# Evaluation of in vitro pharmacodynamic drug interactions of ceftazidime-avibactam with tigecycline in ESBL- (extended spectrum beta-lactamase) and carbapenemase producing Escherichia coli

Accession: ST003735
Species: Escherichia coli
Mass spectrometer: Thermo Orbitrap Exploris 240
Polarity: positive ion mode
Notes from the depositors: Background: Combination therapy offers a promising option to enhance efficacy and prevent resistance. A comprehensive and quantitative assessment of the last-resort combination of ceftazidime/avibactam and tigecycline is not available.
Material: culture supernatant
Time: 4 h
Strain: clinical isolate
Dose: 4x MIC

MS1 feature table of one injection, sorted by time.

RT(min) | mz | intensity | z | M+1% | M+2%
8.34 | 319.1713 | 8.6e5 | - | - | -
8.35 | 402.8242 | 2.7e6 | 1 | 4 | 28
8.35 | 400.8271 | 2.6e6 | - | - | -
8.35 | 342.8685 | 2.4e6 | - | - | -
8.35 | 468.8144 | 1.7e6 | - | - | -
8.35 | 470.8115 | 1.6e6 | - | - | -
8.35 | 536.8017 | 1.6e6 | - | - | -
8.35 | 344.8656 | 1.5e6 | - | - | -
8.35 | 538.7987 | 1.5e6 | - | - | -
8.35 | 327.0900 | 1.4e6 | 1 | 17 | -
8.35 | 423.2689 | 1.1e6 | 1 | 17 | -
8.35 | 526.7728 | 9.9e5 | - | - | -
8.35 | 596.7570 | 9.2e5 | - | - | -
8.35 | 445.2507 | 8.2e5 | 1 | 22 | -
8.35 | 664.7444 | 7.9e5 | - | - | -
8.35 | 594.7602 | 7.3e5 | - | - | -
8.35 | 457.2531 | 6.5e5 | 1 | 18 | -
8.35 | 662.7472 | 6.3e5 | - | - | -
8.35 | 274.8811 | 5.6e5 | - | - | -
8.37 | 206.8938 | 3.2e6 | - | - | -
8.37 | 208.8908 | 2.0e6 | - | - | -
8.37 | 392.7954 | 1.9e6 | - | - | -
8.37 | 390.7984 | 1.5e6 | - | - | -
8.37 | 460.7827 | 1.4e6 | - | - | -
8.37 | 528.7699 | 1.2e6 | - | - | -
8.37 | 458.7856 | 1.1e6 | - | - | -
8.37 | 332.8396 | 1.1e6 | - | - | -
8.37 | 518.7411 | 9.8e5 | - | - | -
8.37 | 334.8367 | 9.8e5 | - | - | -
8.37 | 394.7924 | 9.6e5 | - | - | -
8.37 | 586.7283 | 7.8e5 | - | - | -
8.37 | 448.7569 | 7.2e5 | - | - | -
8.37 | 452.7510 | 7.1e5 | - | - | -
8.37 | 462.7797 | 6.9e5 | - | - | -
8.37 | 508.7125 | 6.8e5 | - | - | -
8.37 | 520.7380 | 6.4e5 | - | - | -
8.37 | 576.6996 | 6.3e5 | - | - | -
8.37 | 479.2349 | 6.3e5 | 1 | 23 | -
8.37 | 530.7669 | 6.0e5 | - | - | -
8.37 | 654.7157 | 5.9e5 | - | - | -
8.37 | 326.8050 | 5.9e5 | - | - | -
8.37 | 584.7314 | 5.7e5 | - | - | -
8.37 | 516.7441 | 5.6e5 | - | - | -
8.37 | 644.6868 | 5.5e5 | - | - | -
8.38 | 70.0650 | 3.5e6 | - | - | -
8.38 | 305.1081 | 3.3e6 | 1 | 11 | -
8.38 | 432.6934 | 1.2e6 | - | - | -
8.38 | 324.8079 | 1.2e6 | - | - | -
8.38 | 430.6964 | 1.2e6 | - | - | -
8.38 | 385.0487 | 1.1e6 | 1 | 11 | 31
8.38 | 256.8206 | 1.1e6 | - | - | -
8.38 | 196.8650 | 1.1e6 | - | - | -
8.38 | 198.8620 | 1.0e6 | - | - | -
8.38 | 450.7540 | 1.0e6 | - | - | -
8.38 | 382.7666 | 9.9e5 | - | - | -
8.38 | 322.8109 | 8.9e5 | - | - | -
8.38 | 440.7251 | 8.7e5 | - | - | -
8.38 | 442.7222 | 8.4e5 | - | - | -
8.38 | 254.8235 | 8.2e5 | - | - | -
8.38 | 363.0668 | 7.6e5 | 1 | 16 | 35
8.38 | 380.7696 | 6.4e5 | - | - | -
8.38 | 500.6806 | 5.9e5 | - | - | -
8.38 | 252.1317 | 5.8e5 | - | - | -
8.38 | 510.7095 | 5.6e5 | - | - | -
8.38 | 384.7636 | 5.5e5 | - | - | -
8.38 | 258.8176 | 5.4e5 | - | - | -
8.40 | 314.7792 | 1.3e6 | - | - | -
8.40 | 316.7761 | 7.7e5 | - | - | -
8.40 | 312.7821 | 7.3e5 | - | - | -
8.40 | 434.6904 | 5.9e5 | - | - | -
8.40 | 490.6518 | 5.7e5 | - | - | -
8.43 | 230.1497 | 4.3e6 | 1 | 12 | -
8.44 | 242.1498 | 1.0e6 | - | - | -
8.47 | 164.9204 | 1.8e6 | - | - | -
8.47 | 435.2712 | 7.9e5 | 1 | 21 | -
8.49 | 263.0977 | 1.3e6 | 1 | 11 | -
8.49 | 313.1244 | 1.3e6 | 1 | 13 | -
8.49 | 247.1082 | 6.6e5 | - | - | -
8.51 | 72.0807 | 5.0e6 | - | - | -
8.51 | 261.0457 | 1.0e6 | - | - | -
8.51 | 297.1895 | 8.1e5 | 1 | 15 | -
8.52 | 86.0963 | 5.6e6 | - | - | -
8.52 | 150.0582 | 4.4e6 | - | - | -
8.52 | 379.1950 | 2.6e6 | 1 | 18 | -
8.52 | 344.1814 | 1.2e6 | 1 | 16 | -
8.52 | 219.0715 | 1.1e6 | - | - | -
8.52 | 320.1190 | 1.0e6 | - | - | -
8.52 | 401.1769 | 1.0e6 | 1 | 18 | -
8.52 | 142.9384 | 7.7e5 | - | - | -
8.52 | 501.2663 | 5.3e5 | 1 | 23 | -
8.54 | 166.0861 | 6.1e6 | - | - | -
8.54 | 276.1551 | 3.7e6 | 1 | 13 | -
8.54 | 226.1549 | 7.6e5 | - | - | -
8.54 | 129.1021 | 6.4e5 | - | - | -
8.54 | 291.0926 | 5.8e5 | - | - | -
8.55 | 70.0650 | 6.2e6 | - | - | -
8.55 | 298.1371 | 3.2e6 | 1 | 12 | -
8.55 | 173.1283 | 1.1e6 | 1 | 9 | -
8.55 | 201.1233 | 1.0e6 | 1 | 11 | -
8.55 | 115.0865 | 5.4e5 | - | - | -
8.57 | 243.1338 | 6.0e6 | 1 | 10 | -
8.57 | 150.0582 | 4.7e6 | - | - | -
8.57 | 283.1262 | 2.4e6 | - | - | -
8.57 | 403.1756 | 1.3e6 | 1 | 16 | -
8.57 | 351.1661 | 9.3e5 | 1 | 19 | -
8.57 | 364.1977 | 6.3e5 | 1 | 23 | -
8.57 | 194.1022 | 6.2e5 | - | - | -
8.61 | 120.0806 | 1.6e6 | 1 | 10 | -
8.61 | 289.0905 | 1.2e6 | 1 | 15 | -
8.63 | 86.0963 | 6.6e6 | - | - | -
8.63 | 317.1106 | 1.1e6 | 1 | 14 | -
8.64 | 414.1981 | 1.5e6 | 1 | 20 | -
8.64 | 458.3334 | 7.5e5 | 1 | 21 | -
8.64 | 317.1818 | 6.9e5 | - | - | -
8.66 | 231.0715 | 6.6e5 | - | - | -
8.66 | 436.1800 | 5.5e5 | 1 | 24 | -
8.67 | 209.0894 | 6.8e5 | - | - | -
8.67 | 547.1060 | 6.7e5 | 1 | 24 | -
8.67 | 203.1389 | 6.5e5 | - | - | -
8.71 | 401.2869 | 4.6e6 | 1 | 21 | -
8.71 | 275.2075 | 4.5e6 | 1 | 14 | -
8.71 | 120.0807 | 1.7e6 | - | - | -
8.71 | 227.6548 | 6.6e5 | - | - | -
8.72 | 445.2291 | 9.7e5 | 1 | 19 | -
8.74 | 269.1702 | 1.3e6 | - | - | -
8.74 | 559.2958 | 9.7e5 | 1 | 27 | -
8.74 | 269.1681 | 9.6e5 | - | - | -
8.74 | 167.0895 | 7.7e5 | - | - | -
8.75 | 237.0903 | 4.5e6 | 1 | 10 | 4
8.75 | 110.0704 | 7.9e5 | - | - | -
8.75 | 447.2448 | 7.3e5 | 1 | 22 | -
8.75 | 388.1954 | 5.6e5 | - | - | -
8.77 | 72.0807 | 6.6e6 | 1 | 5 | -
8.77 | 270.1578 | 2.6e6 | 1 | 7 | 4
8.77 | 276.1373 | 1.0e6 | 1 | 14 | -
8.77 | 133.1051 | 9.9e5 | - | - | -
8.77 | 459.2558 | 7.2e5 | - | - | -
8.77 | 100.0756 | 6.1e5 | - | - | -
8.77 | 223.1552 | 5.5e5 | - | - | -
8.77 | 604.2695 | 5.5e5 | 1 | 32 | -
8.77 | 521.2328 | 5.5e5 | 1 | 35 | -
8.78 | 364.1613 | 2.0e6 | 1 | 18 | -
8.78 | 189.1233 | 1.4e6 | - | - | -
8.80 | 133.0316 | 1.1e6 | - | - | -
8.80 | 391.2374 | 7.7e5 | - | - | -
8.80 | 232.1736 | 6.2e5 | - | - | -
8.81 | 282.1422 | 1.1e6 | 1 | 11 | -
8.81 | 346.1969 | 9.2e5 | 1 | 15 | -
8.81 | 263.1387 | 8.6e5 | - | - | -
8.83 | 366.1632 | 3.6e6 | 1 | 18 | -
8.83 | 260.1604 | 3.0e6 | 1 | 13 | -
8.83 | 268.1267 | 1.4e6 | - | - | -
8.83 | 216.1341 | 1.2e6 | - | - | -
8.83 | 86.0599 | 1.1e6 | - | - | -
8.83 | 145.0970 | 8.3e5 | - | - | -
8.84 | 415.1621 | 1.7e6 | 1 | 18 | -
8.84 | 269.1107 | 1.6e6 | 1 | 14 | -
8.84 | 424.2076 | 9.0e5 | 1 | 28 | -
8.84 | 116.0721 | 7.9e5 | - | - | -
8.84 | 130.0861 | 5.7e5 | - | - | -
8.86 | 393.1802 | 2.6e6 | 1 | 21 | -
8.86 | 197.0896 | 2.0e6 | - | - | -
8.86 | 285.1668 | 1.5e6 | 1 | 18 | -
8.86 | 289.1868 | 1.1e6 | - | - | -
8.86 | 112.0756 | 6.0e5 | - | - | -
8.86 | 192.0866 | 5.9e5 | - | - | -
8.87 | 227.1001 | 1.0e6 | - | - | -
8.87 | 558.2875 | 8.3e5 | - | - | -
8.87 | 245.1376 | 8.3e5 | - | - | -
8.87 | 431.2497 | 5.9e5 | - | - | -
8.89 | 104.0705 | 3.8e6 | - | - | -
8.89 | 245.1859 | 1.5e6 | - | - | -
8.89 | 272.1603 | 1.0e6 | - | - | -
8.89 | 410.1920 | 9.2e5 | 1 | 18 | -
8.89 | 94.0620 | 7.5e5 | - | - | -
8.89 | 159.1127 | 6.1e5 | - | - | -
8.91 | 261.1336 | 9.5e5 | - | - | -
8.91 | 281.1130 | 8.0e5 | - | - | -
8.91 | 541.3452 | 7.0e5 | 1 | 25 | -
8.91 | 90.0529 | 6.3e5 | - | - | -
8.92 | 317.1817 | 1.1e6 | - | - | -
8.92 | 426.2457 | 8.2e5 | - | - | -
8.92 | 359.2502 | 5.9e5 | - | - | -
8.94 | 521.2814 | 4.6e6 | 1 | 28 | -
8.94 | 253.1181 | 3.5e6 | - | - | -
8.94 | 543.2634 | 2.1e6 | 1 | 24 | -
8.94 | 299.1002 | 9.2e5 | - | - | -
8.94 | 262.1416 | 9.0e5 | - | - | -
8.94 | 233.1495 | 5.9e5 | - | - | -
8.94 | 329.1816 | 5.5e5 | - | - | -
8.94 | 359.2798 | 5.4e5 | - | - | -
8.95 | 122.0989 | 2.5e6 | - | - | -
8.95 | 332.1814 | 2.3e6 | 1 | 16 | -
8.95 | 122.0618 | 2.2e6 | - | - | -
8.95 | 354.1634 | 1.5e6 | - | - | -
8.95 | 592.3185 | 1.2e6 | - | - | -
8.95 | 148.0603 | 1.0e6 | - | - | -
8.95 | 360.2619 | 8.2e5 | - | - | -
8.95 | 305.1082 | 7.7e5 | - | - | -
8.97 | 251.1408 | 4.6e6 | - | - | -
